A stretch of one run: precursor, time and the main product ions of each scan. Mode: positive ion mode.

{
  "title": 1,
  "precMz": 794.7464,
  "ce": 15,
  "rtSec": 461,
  "mass_to_charge": [129.102, 787.779, 84.080, 791.748, 574.859, 634.004, 717.429, 717.925, 707.194, 622.759, 120.081, 774.970, 789.972, 782.147, 672.434, 84.046, 86.095, 790.182],
  "int": [1000, 779, 733, 688, 566, 539, 494, 458, 455, 439, 423, 423, 405, 395, 380, 375, 374, 371]
}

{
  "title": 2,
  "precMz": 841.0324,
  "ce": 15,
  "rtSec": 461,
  "mass_to_charge": [838.872, 129.102, 839.451, 839.487, 836.773, 84.081, 86.096, 838.922, 809.491, 839.316, 773.688, 834.644, 829.562, 824.996, 774.473, 717.424, 699.055, 832.642],
  "int": [1000, 874, 837, 699, 629, 612, 601, 597, 578, 575, 537, 537, 519, 499, 495, 490, 468, 467]
}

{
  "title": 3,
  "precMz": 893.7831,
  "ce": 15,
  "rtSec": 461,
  "mass_to_charge": [129.102, 855.779, 891.606, 824.491, 891.098, 879.850, 879.743, 717.433, 881.682, 883.096, 864.501, 889.176, 879.328, 825.490, 723.247, 86.096, 890.513, 84.081],
  "int": [1000, 824, 743, 734, 694, 691, 591, 585, 581, 574, 566, 564, 554, 519, 504, 502, 479, 477]
}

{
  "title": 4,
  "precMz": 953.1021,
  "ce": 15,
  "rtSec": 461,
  "mass_to_charge": [947.817, 922.287, 950.892, 717.430, 129.102, 914.788, 824.989, 717.927, 919.537, 915.821, 918.185, 951.354, 950.620, 915.447, 951.172, 942.054, 699.752, 951.023],
  "int": [1000, 647, 589, 558, 544, 447, 443, 440, 401, 400, 390, 373, 367, 361, 354, 347, 336, 326]
}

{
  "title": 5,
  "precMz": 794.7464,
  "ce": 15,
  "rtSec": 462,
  "mass_to_charge": [84.080, 763.455, 717.427, 129.102, 785.235, 761.075, 699.723, 780.974, 790.772, 699.388, 782.583, 756.548, 120.080, 746.260, 783.370, 631.407, 777.204, 549.990],
  "int": [1000, 804, 753, 701, 623, 550, 527, 503, 499, 467, 447, 442, 422, 416, 410, 396, 394, 380]
}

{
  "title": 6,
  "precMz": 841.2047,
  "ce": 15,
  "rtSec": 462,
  "mass_to_charge": [836.419, 775.852, 823.294, 811.898, 699.390, 129.102, 817.958, 837.922, 838.097, 817.182, 837.363, 84.081, 824.492, 772.417, 788.420, 793.324, 314.001, 834.184],
  "int": [1000, 771, 737, 691, 662, 615, 549, 549, 545, 525, 523, 511, 509, 497, 494, 490, 450, 440]
}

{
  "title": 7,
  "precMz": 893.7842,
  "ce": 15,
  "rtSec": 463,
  "mass_to_charge": [891.395, 878.329, 883.141, 891.576, 717.435, 717.932, 877.733, 129.102, 883.090, 820.923, 717.414, 826.210, 84.081, 824.498, 86.097, 885.601, 871.049, 890.756],
  "int": [1000, 871, 777, 747, 731, 725, 712, 697, 694, 682, 639, 635, 612, 534, 528, 523, 496, 476]
}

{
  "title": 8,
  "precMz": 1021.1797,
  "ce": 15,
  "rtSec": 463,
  "mass_to_charge": [1021.169, 1001.171, 710.563, 1000.300, 1015.837, 1011.442, 1011.297, 988.673, 1006.846, 1003.444, 962.064, 939.915, 1010.444, 955.691, 931.891, 1009.313, 1008.333, 1017.326],
  "int": [1000, 412, 313, 302, 270, 266, 229, 226, 214, 212, 205, 195, 190, 189, 179, 174, 167, 166]
}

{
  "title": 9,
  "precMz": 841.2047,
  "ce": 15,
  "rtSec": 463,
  "mass_to_charge": [129.102, 839.270, 764.398, 834.911, 787.923, 812.918, 794.117, 839.081, 699.553, 839.561, 789.703, 839.307, 837.409, 814.065, 574.864, 838.136, 120.081, 795.579],
  "int": [1000, 842, 740, 657, 620, 584, 582, 579, 572, 559, 533, 504, 494, 464, 454, 445, 424, 419]
}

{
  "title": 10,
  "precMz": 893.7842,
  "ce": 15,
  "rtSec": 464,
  "mass_to_charge": [877.945, 129.102, 862.647, 860.460, 717.423, 827.428, 84.081, 890.518, 862.613, 890.884, 824.994, 891.236, 890.269, 120.080, 885.535, 891.414, 891.845, 833.095],
  "int": [1000, 832, 737, 726, 540, 493, 483, 440, 431, 431, 419, 419, 392, 387, 383, 362, 362, 348]
}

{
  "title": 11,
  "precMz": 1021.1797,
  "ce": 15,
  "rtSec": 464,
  "mass_to_charge": [1014.295, 920.607, 934.124, 1000.946, 988.593, 1016.900, 924.879, 1019.336, 1002.214, 1015.350, 1012.939, 1019.035, 1011.345, 1004.512, 773.977, 995.686, 1001.830, 717.424],
  "int": [1000, 997, 973, 706, 700, 661, 628, 611, 596, 596, 578, 570, 551, 546, 543, 516, 507, 497]
}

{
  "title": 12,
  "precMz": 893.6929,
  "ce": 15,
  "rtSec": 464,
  "mass_to_charge": [889.934, 754.142, 847.104, 870.482, 853.458, 821.326, 842.955, 889.777, 827.293, 798.750, 866.601, 810.438, 891.142, 878.741, 863.811, 863.383, 886.471, 829.342],
  "int": [1000, 867, 802, 794, 779, 765, 631, 618, 605, 587, 548, 528, 520, 516, 504, 484, 483, 479]
}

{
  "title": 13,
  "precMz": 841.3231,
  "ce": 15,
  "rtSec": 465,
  "mass_to_charge": [839.251, 832.727, 129.102, 86.097, 810.565, 794.864, 765.822, 766.006, 788.457, 835.020, 802.170, 717.933, 699.711, 730.452, 594.327, 699.388, 808.001, 802.934],
  "int": [1000, 868, 851, 777, 689, 660, 631, 631, 620, 619, 565, 518, 513, 508, 496, 470, 448, 438]
}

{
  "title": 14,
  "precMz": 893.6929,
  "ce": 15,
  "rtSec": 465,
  "mass_to_charge": [891.160, 891.253, 717.429, 891.701, 880.648, 891.354, 888.406, 884.971, 890.848, 878.056, 860.874, 881.901, 866.443, 878.079, 809.286, 892.147, 877.968, 879.585],
  "int": [1000, 929, 887, 737, 713, 704, 701, 701, 630, 599, 592, 582, 580, 571, 560, 560, 551, 551]
}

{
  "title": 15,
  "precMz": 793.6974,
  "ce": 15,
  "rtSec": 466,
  "mass_to_charge": [129.101, 717.929, 120.081, 717.432, 613.839, 789.979, 636.116, 791.374, 790.901, 786.650, 84.044, 86.096, 84.081, 767.432, 767.412, 762.895, 783.127, 782.452],
  "int": [1000, 984, 900, 877, 734, 695, 646, 641, 633, 622, 613, 602, 599, 587, 558, 524, 520, 518]
}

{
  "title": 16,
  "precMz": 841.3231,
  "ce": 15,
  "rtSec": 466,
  "mass_to_charge": [129.101, 763.609, 801.034, 827.478, 781.811, 700.059, 802.851, 640.733, 782.396, 84.044, 803.925, 820.485, 839.514, 784.430, 86.097, 120.081, 830.259, 829.625],
  "int": [1000, 951, 839, 793, 787, 745, 712, 694, 597, 580, 544, 544, 543, 534, 520, 511, 458, 455]
}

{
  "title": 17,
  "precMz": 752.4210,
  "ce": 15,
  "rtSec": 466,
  "mass_to_charge": [742.699, 727.033, 86.096, 129.101, 743.077, 717.425, 670.365, 730.215, 711.992, 636.454, 683.210, 548.986, 84.082, 501.732, 591.830, 120.081, 717.924, 546.297],
  "int": [1000, 927, 741, 741, 731, 720, 654, 567, 560, 543, 512, 509, 493, 491, 483, 480, 460, 448]
}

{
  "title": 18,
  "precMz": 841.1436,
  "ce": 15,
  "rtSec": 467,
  "mass_to_charge": [753.085, 804.988, 839.572, 838.109, 832.035, 129.102, 776.057, 753.134, 752.967, 791.712, 86.096, 717.931, 828.600, 719.606, 824.998, 720.668, 815.908, 796.189],
  "int": [1000, 670, 627, 620, 603, 556, 545, 525, 497, 495, 473, 467, 466, 460, 436, 415, 413, 400]
}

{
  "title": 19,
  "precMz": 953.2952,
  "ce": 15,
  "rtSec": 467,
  "mass_to_charge": [942.233, 129.102, 953.293, 845.194, 951.649, 951.679, 842.769, 949.998, 717.428, 940.048, 924.600, 946.020, 946.507, 951.236, 942.038, 716.859, 938.632, 950.642],
  "int": [1000, 867, 788, 774, 726, 715, 682, 659, 653, 653, 623, 597, 587, 564, 549, 537, 531, 514]
}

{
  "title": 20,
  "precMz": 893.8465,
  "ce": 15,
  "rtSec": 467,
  "mass_to_charge": [891.712, 893.841, 878.463, 883.686, 891.006, 891.520, 880.425, 890.469, 867.634, 832.926, 886.243, 824.490, 878.192, 877.687, 890.880, 887.504, 885.607, 884.954],
  "int": [1000, 869, 804, 754, 715, 619, 579, 576, 574, 526, 523, 492, 487, 486, 482, 478, 476, 451]
}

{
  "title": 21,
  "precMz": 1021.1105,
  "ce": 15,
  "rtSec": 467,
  "mass_to_charge": [1021.107, 1009.303, 943.255, 1018.579, 1016.704, 1010.278, 899.256, 980.324, 1006.409, 987.348, 1013.925, 1005.551, 999.046, 987.879, 1010.684, 1016.569, 1019.095, 801.396],
  "int": [1000, 595, 407, 340, 331, 330, 318, 315, 314, 298, 290, 276, 268, 261, 255, 254, 248, 246]
}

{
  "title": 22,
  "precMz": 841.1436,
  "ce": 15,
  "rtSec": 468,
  "mass_to_charge": [834.802, 822.671, 129.102, 717.441, 830.512, 839.336, 837.497, 824.491, 816.299, 832.423, 838.272, 774.984, 136.074, 779.749, 717.925, 825.792, 832.555, 839.145],
  "int": [1000, 646, 614, 464, 447, 427, 414, 342, 341, 336, 335, 332, 328, 324, 319, 292, 278, 276]
}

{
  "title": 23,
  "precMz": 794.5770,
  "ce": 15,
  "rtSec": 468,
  "mass_to_charge": [136.076, 129.102, 746.893, 714.003, 791.574, 793.053, 750.735, 792.978, 717.423, 727.283, 781.494, 766.791, 725.363, 718.855, 751.199, 717.925, 639.401, 693.572],
  "int": [1000, 908, 757, 671, 633, 621, 612, 562, 541, 522, 515, 503, 498, 490, 479, 442, 423, 422]
}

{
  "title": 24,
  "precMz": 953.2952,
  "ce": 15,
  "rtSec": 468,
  "mass_to_charge": [953.308, 805.287, 951.509, 950.416, 900.984, 811.814, 941.461, 951.712, 827.115, 948.808, 824.497, 942.079, 949.477, 942.552, 950.749, 933.306, 950.684, 73.995],
  "int": [1000, 966, 815, 789, 643, 597, 583, 554, 533, 524, 492, 467, 458, 435, 424, 414, 413, 398]
}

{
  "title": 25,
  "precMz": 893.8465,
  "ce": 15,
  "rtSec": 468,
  "mass_to_charge": [879.572, 887.978, 890.599, 870.957, 890.223, 880.002, 893.854, 882.220, 120.081, 699.391, 891.658, 129.103, 717.429, 883.965, 783.508, 881.197, 883.433, 854.857],
  "int": [1000, 952, 748, 723, 718, 694, 687, 685, 671, 653, 646, 632, 628, 620, 610, 604, 602, 597]
}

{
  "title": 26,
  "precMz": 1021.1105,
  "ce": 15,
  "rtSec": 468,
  "mass_to_charge": [1018.259, 792.536, 1017.607, 1008.576, 1019.249, 807.453, 1017.151, 1018.919, 1016.178, 1000.369, 984.269, 996.747, 994.117, 1013.213, 767.746, 1004.247, 983.378, 996.235],
  "int": [1000, 709, 631, 589, 515, 504, 497, 483, 460, 450, 411, 403, 399, 397, 385, 380, 370, 355]
}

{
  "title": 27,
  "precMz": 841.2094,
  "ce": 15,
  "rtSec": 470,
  "mass_to_charge": [795.170, 837.903, 838.165, 129.103, 824.492, 800.840, 86.096, 833.527, 837.655, 120.081, 813.198, 833.887, 812.439, 824.994, 837.022, 807.431, 836.395, 84.081],
  "int": [1000, 945, 616, 566, 561, 544, 543, 484, 457, 423, 414, 395, 385, 375, 370, 369, 355, 349]
}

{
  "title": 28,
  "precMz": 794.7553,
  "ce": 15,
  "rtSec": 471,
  "mass_to_charge": [129.101, 790.852, 84.081, 726.705, 762.674, 698.650, 775.400, 120.082, 780.857, 720.615, 791.145, 136.075, 723.387, 699.385, 791.629, 86.097, 771.527, 755.911],
  "int": [1000, 938, 863, 807, 734, 708, 689, 678, 670, 625, 593, 591, 583, 582, 564, 548, 519, 488]
}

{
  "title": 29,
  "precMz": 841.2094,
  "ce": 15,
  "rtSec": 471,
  "mass_to_charge": [84.081, 777.765, 129.102, 765.815, 790.406, 839.020, 816.946, 788.303, 828.259, 803.297, 822.176, 835.939, 832.997, 834.300, 824.492, 823.299, 136.075, 821.963],
  "int": [1000, 934, 792, 686, 669, 658, 646, 640, 637, 607, 587, 567, 542, 522, 521, 511, 503, 502]
}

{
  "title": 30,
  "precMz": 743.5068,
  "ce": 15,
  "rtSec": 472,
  "mass_to_charge": [129.102, 722.775, 669.941, 120.080, 84.081, 563.154, 715.380, 136.075, 110.071, 736.649, 86.096, 733.478, 737.486, 706.717, 735.731, 733.502, 686.783, 732.727],
  "int": [1000, 977, 912, 828, 696, 663, 608, 593, 559, 554, 529, 519, 504, 489, 489, 473, 468, 466]
}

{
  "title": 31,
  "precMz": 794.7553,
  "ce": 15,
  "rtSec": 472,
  "mass_to_charge": [771.670, 129.102, 136.075, 717.500, 736.940, 86.096, 784.521, 792.812, 790.409, 84.081, 714.380, 769.163, 729.271, 120.081, 790.464, 791.847, 719.075, 757.523],
  "int": [1000, 977, 958, 826, 717, 679, 679, 646, 633, 604, 580, 564, 558, 549, 535, 515, 512, 501]
}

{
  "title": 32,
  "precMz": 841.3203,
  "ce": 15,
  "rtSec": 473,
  "mass_to_charge": [824.355, 748.717, 752.773, 819.941, 777.494, 803.107, 129.102, 744.188, 810.362, 800.766, 726.710, 800.392, 769.772, 817.910, 81.075, 757.577, 163.883, 829.200],
  "int": [1000, 975, 852, 739, 722, 722, 720, 715, 638, 626, 607, 602, 586, 559, 555, 547, 540, 521]
}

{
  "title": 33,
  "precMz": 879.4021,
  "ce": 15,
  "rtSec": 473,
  "mass_to_charge": [789.983, 873.469, 870.920, 867.383, 877.594, 841.180, 802.644, 872.276, 824.145, 823.858, 876.752, 846.006, 859.002, 856.820, 779.821, 814.501, 873.213, 662.919],
  "int": [1000, 998, 966, 939, 914, 875, 871, 820, 772, 762, 738, 725, 714, 672, 655, 614, 606, 600]
}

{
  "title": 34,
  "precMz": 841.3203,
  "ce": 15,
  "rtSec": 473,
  "mass_to_charge": [129.102, 831.889, 136.075, 84.080, 839.380, 839.014, 839.038, 824.994, 827.544, 817.379, 70.065, 670.984, 120.081, 764.547, 86.096, 594.344, 833.583, 830.552],
  "int": [1000, 687, 587, 554, 524, 488, 429, 427, 408, 395, 358, 355, 345, 344, 343, 343, 339, 331]
}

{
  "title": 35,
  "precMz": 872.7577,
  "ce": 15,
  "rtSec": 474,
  "mass_to_charge": [866.130, 136.074, 129.102, 871.046, 867.958, 856.142, 665.639, 812.794, 866.174, 858.845, 120.082, 86.097, 842.858, 785.011, 838.634, 863.258, 84.082, 704.507],
  "int": [1000, 780, 775, 757, 718, 658, 638, 617, 613, 595, 549, 526, 494, 472, 446, 439, 438, 438]
}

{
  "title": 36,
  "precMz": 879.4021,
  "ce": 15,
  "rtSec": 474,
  "mass_to_charge": [866.207, 805.822, 807.649, 136.076, 129.100, 732.367, 831.730, 842.212, 233.044, 744.401, 835.958, 866.799, 837.804, 847.122, 840.977, 840.923, 841.399, 869.940],
  "int": [1000, 683, 609, 587, 564, 549, 488, 486, 480, 480, 469, 466, 465, 463, 434, 423, 422, 416]
}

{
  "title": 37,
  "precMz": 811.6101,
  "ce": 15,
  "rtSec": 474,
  "mass_to_charge": [809.419, 84.081, 86.097, 687.966, 120.081, 129.102, 773.951, 759.670, 768.635, 639.359, 714.362, 642.521, 755.098, 771.078, 792.530, 777.798, 806.269, 763.992],
  "int": [1000, 862, 803, 800, 763, 707, 655, 602, 583, 528, 503, 499, 494, 494, 460, 459, 456, 437]
}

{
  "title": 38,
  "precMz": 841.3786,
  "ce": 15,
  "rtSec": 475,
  "mass_to_charge": [790.394, 772.593, 801.630, 708.129, 703.170, 838.081, 815.777, 785.461, 672.457, 800.048, 839.370, 801.865, 741.933, 73.093, 129.102, 835.598, 136.076, 692.716],
  "int": [1000, 963, 926, 910, 770, 766, 734, 727, 700, 700, 682, 678, 611, 601, 597, 579, 572, 550]
}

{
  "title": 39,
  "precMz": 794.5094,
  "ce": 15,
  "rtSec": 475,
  "mass_to_charge": [667.025, 120.080, 717.428, 790.983, 792.476, 129.103, 778.539, 792.692, 129.100, 70.065, 735.733, 84.080, 86.096, 792.818, 730.281, 771.360, 790.851, 764.173],
  "int": [1000, 715, 555, 542, 542, 520, 512, 493, 485, 483, 480, 479, 478, 444, 425, 419, 406, 385]
}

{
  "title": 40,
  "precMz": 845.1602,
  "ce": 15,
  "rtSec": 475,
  "mass_to_charge": [823.556, 729.930, 727.280, 129.102, 772.740, 785.171, 604.973, 795.311, 757.956, 742.929, 834.047, 593.587, 842.486, 843.140, 838.013, 811.684, 790.731, 809.096],
  "int": [1000, 886, 798, 788, 753, 709, 663, 658, 656, 604, 595, 589, 584, 551, 549, 544, 532, 518]
}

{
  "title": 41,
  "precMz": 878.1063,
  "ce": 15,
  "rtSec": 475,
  "mass_to_charge": [845.093, 857.938, 873.509, 873.152, 120.081, 86.097, 696.097, 815.122, 854.643, 797.805, 777.013, 792.333, 856.385, 774.295, 873.983, 856.439, 853.093, 876.369],
  "int": [1000, 870, 657, 652, 646, 643, 621, 621, 605, 595, 582, 580, 580, 548, 547, 519, 498, 490]
}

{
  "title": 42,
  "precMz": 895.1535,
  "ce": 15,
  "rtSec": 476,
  "mass_to_charge": [885.409, 866.317, 892.486, 852.153, 885.011, 136.075, 884.380, 890.424, 831.327, 895.152, 831.964, 786.247, 864.097, 803.616, 891.493, 773.980, 820.822, 776.072],
  "int": [1000, 747, 725, 627, 601, 595, 566, 557, 543, 530, 525, 495, 449, 447, 436, 434, 431, 429]
}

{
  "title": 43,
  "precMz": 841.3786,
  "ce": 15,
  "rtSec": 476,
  "mass_to_charge": [129.102, 787.651, 823.625, 792.651, 830.430, 829.906, 748.992, 84.081, 749.267, 838.194, 688.243, 786.717, 808.505, 86.096, 826.095, 711.084, 818.193, 841.376],
  "int": [1000, 895, 889, 827, 801, 740, 710, 682, 668, 649, 623, 613, 611, 591, 589, 559, 540, 514]
}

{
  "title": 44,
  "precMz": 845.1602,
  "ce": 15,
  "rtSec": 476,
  "mass_to_charge": [836.784, 815.430, 809.715, 803.409, 842.312, 84.081, 838.419, 242.146, 129.103, 120.080, 827.421, 723.047, 775.180, 752.368, 839.845, 632.811, 842.232, 826.814],
  "int": [1000, 942, 929, 897, 850, 832, 831, 829, 820, 809, 795, 783, 764, 751, 748, 727, 696, 685]
}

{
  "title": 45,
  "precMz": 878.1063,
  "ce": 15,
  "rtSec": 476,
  "mass_to_charge": [686.079, 735.273, 120.082, 823.129, 870.573, 814.786, 788.677, 876.230, 86.097, 839.028, 775.732, 859.360, 803.638, 574.535, 851.975, 848.703, 870.185, 720.304],
  "int": [1000, 877, 736, 732, 724, 682, 672, 597, 566, 557, 524, 520, 504, 490, 462, 446, 440, 421]
}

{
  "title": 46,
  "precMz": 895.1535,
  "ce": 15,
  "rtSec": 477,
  "mass_to_charge": [884.856, 747.273, 129.102, 875.140, 885.214, 871.221, 858.438, 886.570, 880.589, 869.347, 789.147, 883.329, 782.680, 824.491, 771.287, 737.992, 796.829, 886.202],
  "int": [1000, 845, 722, 575, 547, 531, 509, 507, 501, 499, 497, 484, 481, 472, 462, 455, 453, 446]
}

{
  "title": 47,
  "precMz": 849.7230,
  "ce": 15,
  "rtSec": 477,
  "mass_to_charge": [809.449, 742.546, 756.503, 803.223, 847.025, 820.567, 821.676, 746.499, 800.468, 730.972, 813.363, 716.191, 845.457, 105.968, 780.052, 790.252, 832.808, 787.530],
  "int": [1000, 874, 761, 696, 694, 663, 586, 584, 579, 578, 568, 521, 509, 446, 438, 438, 431, 418]
}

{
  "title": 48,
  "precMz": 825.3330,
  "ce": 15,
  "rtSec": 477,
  "mass_to_charge": [129.102, 120.080, 796.339, 732.387, 805.349, 136.075, 821.149, 800.393, 731.066, 806.233, 117.971, 820.329, 744.965, 711.375, 799.838, 810.062, 814.387, 755.528],
  "int": [1000, 935, 825, 692, 684, 672, 670, 669, 666, 657, 643, 633, 598, 571, 571, 559, 555, 548]
}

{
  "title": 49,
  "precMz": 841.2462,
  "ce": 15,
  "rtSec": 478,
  "mass_to_charge": [129.102, 839.463, 835.944, 623.502, 120.080, 774.066, 136.074, 84.080, 717.936, 824.493, 771.795, 790.864, 754.834, 798.402, 796.725, 603.685, 820.935, 86.096],
  "int": [1000, 544, 504, 493, 492, 491, 487, 461, 461, 425, 417, 408, 373, 359, 357, 350, 348, 334]
}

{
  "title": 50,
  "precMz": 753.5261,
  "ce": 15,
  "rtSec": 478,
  "mass_to_charge": [129.101, 84.081, 86.096, 136.075, 70.065, 641.869, 746.460, 717.224, 751.113, 712.432, 716.455, 692.469, 586.477, 723.063, 655.512, 722.370, 120.081, 745.044],
  "int": [1000, 971, 917, 878, 761, 727, 708, 667, 660, 657, 634, 597, 590, 553, 532, 527, 516, 450]
}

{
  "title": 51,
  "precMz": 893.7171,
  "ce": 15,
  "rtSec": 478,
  "mass_to_charge": [847.615, 887.509, 799.412, 849.731, 767.468, 885.151, 129.102, 846.214, 795.228, 893.713, 86.096, 860.349, 859.362, 892.043, 881.811, 820.412, 805.734, 866.244],
  "int": [1000, 806, 802, 701, 670, 641, 501, 492, 483, 448, 443, 412, 374, 373, 364, 361, 360, 360]
}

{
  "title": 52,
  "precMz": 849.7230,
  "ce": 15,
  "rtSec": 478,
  "mass_to_charge": [722.914, 833.348, 778.797, 823.375, 804.580, 809.852, 839.686, 84.080, 136.074, 755.268, 129.102, 847.489, 775.305, 120.080, 770.698, 749.259, 808.537, 772.897],
  "int": [1000, 965, 858, 822, 798, 723, 719, 713, 702, 678, 677, 669, 652, 594, 592, 584, 577, 552]
}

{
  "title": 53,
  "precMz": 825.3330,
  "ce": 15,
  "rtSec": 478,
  "mass_to_charge": [806.832, 136.075, 820.633, 765.320, 120.080, 129.102, 742.942, 783.086, 721.369, 731.043, 754.733, 86.096, 750.729, 819.878, 790.979, 817.977, 604.583, 820.761],
  "int": [1000, 943, 898, 888, 804, 798, 685, 640, 618, 598, 566, 508, 481, 447, 424, 424, 408, 375]
}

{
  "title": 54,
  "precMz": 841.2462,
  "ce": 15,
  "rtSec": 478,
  "mass_to_charge": [129.102, 120.080, 775.724, 837.261, 84.081, 835.408, 839.441, 838.320, 627.359, 70.065, 727.585, 785.219, 791.066, 774.307, 717.428, 86.096, 789.500, 828.780],
  "int": [1000, 825, 796, 728, 694, 648, 644, 622, 615, 608, 601, 575, 572, 554, 541, 540, 524, 488]
}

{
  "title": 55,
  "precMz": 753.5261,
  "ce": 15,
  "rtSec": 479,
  "mass_to_charge": [129.103, 710.580, 740.724, 734.452, 688.601, 84.080, 86.096, 615.661, 731.989, 687.109, 740.561, 110.070, 727.619, 710.460, 743.273, 722.543, 717.938, 737.229],
  "int": [1000, 889, 842, 811, 745, 688, 658, 629, 614, 607, 589, 587, 560, 536, 516, 489, 467, 449]
}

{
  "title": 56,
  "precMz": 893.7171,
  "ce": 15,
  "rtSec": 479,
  "mass_to_charge": [793.595, 871.844, 129.102, 891.502, 873.979, 829.896, 874.465, 883.935, 862.354, 886.087, 813.539, 136.075, 826.990, 120.080, 888.037, 889.212, 844.437, 848.116],
  "int": [1000, 975, 882, 866, 743, 732, 693, 681, 670, 666, 648, 585, 576, 563, 541, 535, 505, 481]
}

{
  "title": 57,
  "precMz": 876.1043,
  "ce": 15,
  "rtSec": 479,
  "mass_to_charge": [757.979, 865.208, 732.171, 833.048, 823.700, 98.856, 867.935, 839.615, 769.377, 85.068, 860.702, 120.080, 755.639, 777.533, 723.910, 828.147, 786.199, 749.894],
  "int": [1000, 975, 953, 873, 870, 814, 740, 682, 676, 633, 599, 570, 562, 561, 535, 533, 519, 457]
}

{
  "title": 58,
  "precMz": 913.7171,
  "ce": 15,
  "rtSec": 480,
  "mass_to_charge": [812.878, 904.328, 850.508, 908.305, 778.278, 814.861, 877.335, 870.760, 764.724, 911.495, 874.349, 873.445, 872.783, 893.467, 891.074, 834.278, 120.080, 847.181],
  "int": [1000, 697, 686, 628, 593, 586, 584, 574, 569, 555, 544, 519, 489, 457, 453, 440, 439, 439]
}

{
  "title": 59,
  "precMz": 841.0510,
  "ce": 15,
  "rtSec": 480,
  "mass_to_charge": [129.103, 839.445, 762.294, 120.079, 834.367, 136.074, 813.944, 824.493, 702.550, 84.080, 817.239, 84.045, 805.678, 836.355, 803.869, 86.096, 736.461, 837.292],
  "int": [1000, 714, 646, 622, 562, 528, 508, 493, 488, 472, 457, 442, 439, 423, 410, 409, 403, 394]
}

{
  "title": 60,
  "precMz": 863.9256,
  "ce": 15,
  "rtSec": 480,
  "mass_to_charge": [801.948, 856.976, 223.898, 761.987, 86.096, 790.087, 759.111, 854.360, 848.834, 136.076, 799.350, 751.012, 850.396, 717.379, 817.673, 835.801, 836.978, 129.103],
  "int": [1000, 931, 733, 716, 666, 661, 659, 649, 639, 631, 629, 607, 587, 574, 558, 558, 550, 528]
}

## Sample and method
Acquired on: Waters SYNAPT G2-S
